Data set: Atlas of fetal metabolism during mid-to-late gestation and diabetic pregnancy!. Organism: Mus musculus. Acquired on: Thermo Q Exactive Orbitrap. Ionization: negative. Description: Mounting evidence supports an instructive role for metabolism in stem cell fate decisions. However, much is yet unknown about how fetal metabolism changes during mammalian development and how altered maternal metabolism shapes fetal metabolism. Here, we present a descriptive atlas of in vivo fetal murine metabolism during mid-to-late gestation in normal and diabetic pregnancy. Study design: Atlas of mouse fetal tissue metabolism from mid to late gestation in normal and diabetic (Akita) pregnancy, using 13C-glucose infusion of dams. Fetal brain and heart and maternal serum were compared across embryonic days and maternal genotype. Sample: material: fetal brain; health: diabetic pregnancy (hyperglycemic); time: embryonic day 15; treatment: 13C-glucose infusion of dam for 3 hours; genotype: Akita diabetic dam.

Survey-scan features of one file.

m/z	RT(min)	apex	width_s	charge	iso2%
321.1039	7.38	8.3e4	24	-	-
105.0364	7.38	7.6e4	48	-	-
299.9826	7.38	7.5e4	21	-	-
322.0199	7.38	6.0e4	18	-	-
173.9902	7.38	5.5e4	33	-	-
112.9864	7.43	2.6e5	18	-	-
376.0997	7.43	2.3e5	24	1	-
146.0575	7.43	2.3e5	21	-	-
228.0799	7.43	2.2e5	24	-	-
175.0108	7.43	2.1e5	21	-	-
337.0877	7.43	2.0e5	21	-	-
185.0747	7.43	1.9e5	30	-	-
175.0400	7.43	1.9e5	24	-	-
522.0855	7.43	1.7e5	24	-	-
175.0052	7.43	1.6e5	21	-	-
143.0333	7.43	1.3e5	39	-	-
83.0123	7.43	1.1e5	36	-	-
283.1125	7.43	1.0e5	15	-	-
167.0642	7.43	9.2e4	36	-	-
319.0770	7.43	9.0e4	24	-	-
292.0573	7.43	8.9e4	24	-	-
382.0613	7.43	8.1e4	27	-	-
85.9989	7.43	7.6e4	24	-	-
89.0358	7.43	7.6e4	21	-	-
116.0337	7.43	7.0e4	39	-	-
276.0844	7.43	6.4e4	24	-	-
73.5669	7.43	5.8e4	27	-	-
184.9320	7.43	4.6e4	117	-	-
145.0546	7.48	2.1e5	18	-	-
325.1241	7.48	1.4e5	21	-	-
167.0421	7.48	1.4e5	24	-	-
241.0106	7.48	1.3e5	27	-	-
121.0392	7.48	1.2e5	27	-	-
73.5677	7.48	1.2e5	21	-	-
118.0395	7.48	1.2e5	30	-	-
808.1681	7.48	1.0e5	12	-	-
417.0932	7.48	9.1e4	18	-	-
130.0403	7.48	8.8e4	15	-	-
382.1203	7.48	8.7e4	12	-	-
838.1307	7.48	8.3e4	15	-	-
